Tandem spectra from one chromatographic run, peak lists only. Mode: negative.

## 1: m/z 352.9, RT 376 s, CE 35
Product m/z | 309.0 | 306.8 | 264.9 | 262.9
I(rel) | 17 | 6 | 19 | 100

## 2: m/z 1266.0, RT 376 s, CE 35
Product m/z | 1120.0 | 1118.9 | 1106.3 | 906.2
I(rel) | 90 | 100 | 87 | 16

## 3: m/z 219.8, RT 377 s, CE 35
Product m/z | 205.0 | 201.8 | 183.6 | 182.0 | 175.8 | 173.9 | 173.1
I(rel) | 13 | 100 | 5 | 4 | 20 | 11 | 7

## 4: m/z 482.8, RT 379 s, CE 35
Product m/z | 464.9 | 460.7 | 459.7 | 437.9 | 436.8 | 426.5 | 414.9 | 409.9 | 393.3 | 391.8 | 383.0 | 353.3 | 348.9 | 336.7 | 333.0 | 225.9 | 216.0 | 191.1
I(rel) | 42 | 100 | 37 | 36 | 51 | 27 | 38 | 22 | 32 | 17 | 20 | 42 | 26 | 52 | 14 | 13 | 24 | 26

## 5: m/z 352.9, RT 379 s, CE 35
Product m/z | 308.9 | 307.1 | 264.9 | 262.9 | 218.7 | 191.1
I(rel) | 19 | 11 | 27 | 100 | 6 | 4

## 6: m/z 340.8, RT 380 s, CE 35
Product m/z | 326.4 | 323.0 | 311.1 | 299.0 | 297.0 | 295.0 | 272.6 | 269.1 | 252.3 | 251.0 | 241.0 | 207.0 | 190.9 | 185.2 | 184.2 | 183.3
I(rel) | 17 | 40 | 15 | 8 | 100 | 53 | 17 | 6 | 56 | 10 | 10 | 37 | 21 | 8 | 29 | 29

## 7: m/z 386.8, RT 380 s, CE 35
Product m/z | 342.8 | 341.0 | 318.9 | 313.2 | 311.3 | 291.1 | 270.9
I(rel) | 21 | 100 | 8 | 4 | 8 | 8 | 10

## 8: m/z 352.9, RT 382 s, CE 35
Product m/z | 309.1 | 308.0 | 307.0 | 265.0 | 262.9 | 234.8 | 219.0
I(rel) | 9 | 6 | 15 | 12 | 100 | 5 | 8

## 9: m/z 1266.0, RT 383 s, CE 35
Product m/z | 1250.7 | 1247.5 | 1106.2 | 1006.3
I(rel) | 31 | 17 | 100 | 82

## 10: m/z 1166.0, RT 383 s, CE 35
Product m/z | 1134.8 | 1006.1 | 906.2 | 894.3
I(rel) | 26 | 100 | 10 | 5

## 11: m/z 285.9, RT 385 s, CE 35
Product m/z | 240.0
I(rel) | 100

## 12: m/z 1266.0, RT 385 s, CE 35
Product m/z | 1219.9 | 1106.0 | 906.3
I(rel) | 50 | 100 | 14

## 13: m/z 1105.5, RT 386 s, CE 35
Product m/z | 1086.3 | 1038.5 | 894.4
I(rel) | 100 | 25 | 31

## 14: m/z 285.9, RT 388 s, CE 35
Product m/z | 242.0 | 239.9
I(rel) | 6 | 100

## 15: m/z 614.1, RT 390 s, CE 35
Product m/z | 613.9 | 601.7 | 597.0 | 595.9 | 592.0 | 591.2 | 570.6 | 567.5 | 552.6 | 542.9 | 528.8 | 471.1 | 456.5
I(rel) | 11 | 24 | 100 | 36 | 24 | 33 | 21 | 14 | 12 | 17 | 20 | 12 | 25

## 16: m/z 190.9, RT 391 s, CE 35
Product m/z | 146.8
I(rel) | 100

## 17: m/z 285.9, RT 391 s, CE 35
Product m/z | 241.8 | 240.0
I(rel) | 6 | 100

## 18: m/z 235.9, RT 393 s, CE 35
Product m/z | 191.8 | 145.9 | 101.9
I(rel) | 18 | 100 | 4

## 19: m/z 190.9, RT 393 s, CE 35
Product m/z | 146.9
I(rel) | 100

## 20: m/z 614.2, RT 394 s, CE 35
Product m/z | 605.6 | 596.0 | 591.4 | 569.0 | 568.1 | 552.7 | 545.9 | 538.0 | 524.1 | 485.7 | 477.9 | 468.8 | 413.4
I(rel) | 56 | 31 | 100 | 48 | 35 | 20 | 8 | 11 | 14 | 8 | 33 | 14 | 27

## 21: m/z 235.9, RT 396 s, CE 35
Product m/z | 191.6 | 145.9
I(rel) | 18 | 100

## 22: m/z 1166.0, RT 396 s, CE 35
Product m/z | 1006.2 | 927.4
I(rel) | 100 | 31

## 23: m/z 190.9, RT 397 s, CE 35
Product m/z | 146.9
I(rel) | 100

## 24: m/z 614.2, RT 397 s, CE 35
Product m/z | 595.9 | 591.2 | 569.8 | 568.7 | 567.8 | 546.8 | 533.7 | 525.0 | 523.7
I(rel) | 14 | 56 | 100 | 39 | 89 | 11 | 14 | 11 | 25

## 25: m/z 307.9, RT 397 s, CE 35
Product m/z | 289.9 | 263.9 | 262.3 | 261.2 | 216.0
I(rel) | 4 | 100 | 7 | 20 | 16

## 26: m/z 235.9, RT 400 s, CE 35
Product m/z | 191.9 | 191.3 | 145.8
I(rel) | 12 | 4 | 100

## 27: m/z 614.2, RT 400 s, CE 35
Product m/z | 595.9 | 592.4 | 590.7 | 586.3 | 580.2 | 575.7 | 570.8 | 568.7 | 547.0 | 541.9 | 467.9 | 175.0
I(rel) | 22 | 7 | 100 | 11 | 14 | 6 | 8 | 28 | 10 | 13 | 10 | 5

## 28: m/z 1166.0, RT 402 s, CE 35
Product m/z | 1006.1
I(rel) | 100

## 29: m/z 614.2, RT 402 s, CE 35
Product m/z | 605.4 | 604.6 | 596.0 | 568.9 | 567.4 | 555.8 | 547.1 | 525.9 | 523.9 | 484.9 | 211.0
I(rel) | 100 | 69 | 42 | 29 | 20 | 94 | 53 | 12 | 22 | 23 | 49

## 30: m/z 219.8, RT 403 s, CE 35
Product m/z | 204.9 | 201.9 | 175.8
I(rel) | 40 | 100 | 16

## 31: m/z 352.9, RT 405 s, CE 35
Product m/z | 335.0 | 309.0 | 264.9 | 262.9 | 218.9
I(rel) | 6 | 12 | 12 | 100 | 7

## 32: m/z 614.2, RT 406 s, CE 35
Product m/z | 602.5 | 599.4 | 596.0 | 591.0 | 586.7 | 578.7 | 569.1 | 568.0 | 526.1 | 513.6 | 468.2 | 208.3
I(rel) | 100 | 13 | 22 | 51 | 47 | 15 | 51 | 22 | 22 | 31 | 75 | 21

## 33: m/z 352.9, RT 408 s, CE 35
Product m/z | 308.9 | 306.9 | 264.9 | 262.8
I(rel) | 18 | 9 | 11 | 100

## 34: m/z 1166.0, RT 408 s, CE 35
Product m/z | 1006.0
I(rel) | 100

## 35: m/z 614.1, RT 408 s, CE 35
Product m/z | 592.8 | 591.9 | 582.2 | 570.2 | 569.4 | 567.6 | 562.2 | 552.0 | 468.1 | 399.5 | 325.2 | 300.1
I(rel) | 75 | 18 | 36 | 39 | 100 | 59 | 16 | 34 | 56 | 15 | 81 | 23

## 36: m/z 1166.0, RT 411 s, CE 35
Product m/z | 1101.8 | 1091.5 | 1078.2 | 1039.4 | 1006.0 | 906.3 | 806.1
I(rel) | 20 | 13 | 9 | 11 | 100 | 49 | 31

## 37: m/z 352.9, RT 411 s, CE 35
Product m/z | 309.0 | 307.0 | 264.9 | 262.9 | 218.9 | 191.0
I(rel) | 12 | 17 | 9 | 100 | 7 | 8

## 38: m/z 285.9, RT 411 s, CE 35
Product m/z | 267.9 | 239.9 | 239.1
I(rel) | 5 | 100 | 5

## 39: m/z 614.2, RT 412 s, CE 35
Product m/z | 595.7 | 569.8 | 567.9 | 552.2 | 542.6 | 540.7 | 540.0 | 529.7 | 522.9 | 507.7 | 412.9 | 329.1
I(rel) | 19 | 40 | 100 | 36 | 71 | 37 | 11 | 43 | 24 | 31 | 33 | 12

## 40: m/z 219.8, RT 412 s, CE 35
Product m/z | 204.8 | 201.8 | 183.9 | 175.7 | 145.8 | 127.0
I(rel) | 16 | 100 | 14 | 6 | 18 | 5

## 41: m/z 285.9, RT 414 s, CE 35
Product m/z | 257.5 | 241.8 | 239.9
I(rel) | 5 | 5 | 100

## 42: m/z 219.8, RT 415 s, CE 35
Product m/z | 204.7 | 201.8 | 184.0 | 176.1 | 175.0 | 173.1
I(rel) | 47 | 100 | 17 | 21 | 6 | 5

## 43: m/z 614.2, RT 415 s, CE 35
Product m/z | 602.2 | 595.7 | 591.4 | 590.7 | 567.8 | 553.1 | 551.7 | 547.1 | 546.2 | 468.8 | 421.7
I(rel) | 15 | 100 | 17 | 63 | 17 | 33 | 16 | 36 | 79 | 68 | 21

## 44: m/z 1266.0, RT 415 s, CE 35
Product m/z | 1246.0 | 1239.5 | 1106.4 | 1006.0
I(rel) | 34 | 72 | 24 | 100

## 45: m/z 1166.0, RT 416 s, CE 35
Product m/z | 1097.5 | 1006.1 | 541.0
I(rel) | 99 | 100 | 33

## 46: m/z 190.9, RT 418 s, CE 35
Product m/z | 146.9
I(rel) | 100

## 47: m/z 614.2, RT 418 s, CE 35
Product m/z | 607.3 | 604.6 | 595.6 | 594.8 | 592.3 | 568.8 | 567.8 | 559.3 | 545.7 | 523.9 | 476.9 | 469.8 | 446.2 | 325.8
I(rel) | 54 | 77 | 15 | 56 | 21 | 100 | 9 | 14 | 56 | 15 | 19 | 33 | 22 | 82

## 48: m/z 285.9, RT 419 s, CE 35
Product m/z | 268.2 | 267.5 | 239.9
I(rel) | 6 | 5 | 100

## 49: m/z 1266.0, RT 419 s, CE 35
Product m/z | 1234.6 | 1106.1 | 1006.1 | 894.0
I(rel) | 47 | 100 | 6 | 9

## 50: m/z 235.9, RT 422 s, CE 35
Product m/z | 191.7 | 145.8
I(rel) | 16 | 100

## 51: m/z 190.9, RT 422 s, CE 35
Product m/z | 146.9
I(rel) | 100

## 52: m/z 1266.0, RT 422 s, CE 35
Product m/z | 1106.2 | 1006.1
I(rel) | 100 | 15

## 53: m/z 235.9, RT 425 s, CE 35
Product m/z | 191.9 | 145.8
I(rel) | 7 | 100

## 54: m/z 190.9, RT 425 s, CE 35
Product m/z | 146.9
I(rel) | 100

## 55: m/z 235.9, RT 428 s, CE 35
Product m/z | 191.7 | 145.9
I(rel) | 12 | 100

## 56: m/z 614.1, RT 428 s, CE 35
Product m/z | 590.8 | 569.9 | 569.0 | 549.7 | 545.9 | 527.6 | 523.8 | 521.1
I(rel) | 100 | 10 | 13 | 5 | 20 | 47 | 30 | 26

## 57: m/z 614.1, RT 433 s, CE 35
Product m/z | 596.5 | 590.4 | 580.8 | 570.7 | 567.6 | 561.9 | 557.0 | 542.3 | 510.3 | 467.9 | 340.0 | 308.1 | 265.4
I(rel) | 21 | 63 | 100 | 11 | 21 | 10 | 9 | 33 | 15 | 39 | 5 | 48 | 17

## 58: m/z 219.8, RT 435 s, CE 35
Product m/z | 219.8 | 204.8 | 201.8 | 176.1 | 174.0 | 88.9
I(rel) | 11 | 22 | 100 | 8 | 7 | 9

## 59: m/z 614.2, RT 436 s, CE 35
Product m/z | 605.4 | 603.8 | 596.0 | 591.9 | 569.6 | 568.0 | 566.8 | 552.8 | 546.9 | 546.1 | 524.8 | 523.9 | 464.1 | 345.2 | 306.1
I(rel) | 67 | 44 | 34 | 47 | 100 | 66 | 20 | 19 | 36 | 62 | 15 | 52 | 23 | 27 | 46

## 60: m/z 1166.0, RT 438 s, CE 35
Product m/z | 1143.2 | 1006.1
I(rel) | 55 | 100

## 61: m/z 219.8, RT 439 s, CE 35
Product m/z | 219.9 | 204.9 | 201.9 | 184.1 | 176.0 | 173.1 | 83.1
I(rel) | 9 | 22 | 100 | 4 | 6 | 5 | 4

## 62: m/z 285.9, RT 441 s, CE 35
Product m/z | 268.2 | 267.5 | 242.0 | 239.9
I(rel) | 5 | 6 | 8 | 100

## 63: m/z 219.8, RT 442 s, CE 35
Product m/z | 219.8 | 205.0 | 201.9 | 201.2 | 185.2 | 183.6 | 176.1 | 175.3 | 174.0
I(rel) | 11 | 71 | 100 | 20 | 4 | 4 | 11 | 15 | 11

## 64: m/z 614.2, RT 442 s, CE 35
Product m/z | 596.1 | 594.8 | 570.7 | 567.5 | 507.7 | 506.3
I(rel) | 58 | 100 | 38 | 23 | 19 | 22

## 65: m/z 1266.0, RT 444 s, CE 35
Product m/z | 1106.1 | 1025.7 | 935.8
I(rel) | 100 | 38 | 43

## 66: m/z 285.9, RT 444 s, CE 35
Product m/z | 267.5 | 242.0 | 240.0
I(rel) | 5 | 6 | 100

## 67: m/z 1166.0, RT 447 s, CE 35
Product m/z | 1148.5 | 1006.2
I(rel) | 58 | 100

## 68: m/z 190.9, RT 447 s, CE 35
Product m/z | 146.9
I(rel) | 100

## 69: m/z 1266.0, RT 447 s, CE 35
Product m/z | 1106.1 | 1006.1
I(rel) | 100 | 23

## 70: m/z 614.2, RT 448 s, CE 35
Product m/z | 595.8 | 590.8 | 587.4 | 585.4 | 569.9 | 568.9 | 567.8 | 551.8 | 545.8 | 524.0 | 467.8
I(rel) | 56 | 25 | 31 | 15 | 20 | 14 | 100 | 21 | 12 | 37 | 33

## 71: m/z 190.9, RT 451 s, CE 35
Product m/z | 146.9
I(rel) | 100

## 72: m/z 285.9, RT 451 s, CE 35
Product m/z | 268.0 | 241.8 | 239.9
I(rel) | 6 | 6 | 100

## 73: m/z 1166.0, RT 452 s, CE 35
Product m/z | 1006.1 | 835.6
I(rel) | 100 | 5

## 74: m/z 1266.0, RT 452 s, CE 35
Product m/z | 1248.8 | 1106.0 | 1006.2
I(rel) | 6 | 100 | 12

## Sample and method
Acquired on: LTQ-FT (Thermo Fisher Scientific)
This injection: a blank or control run
Data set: LC-MS analysis of parsley
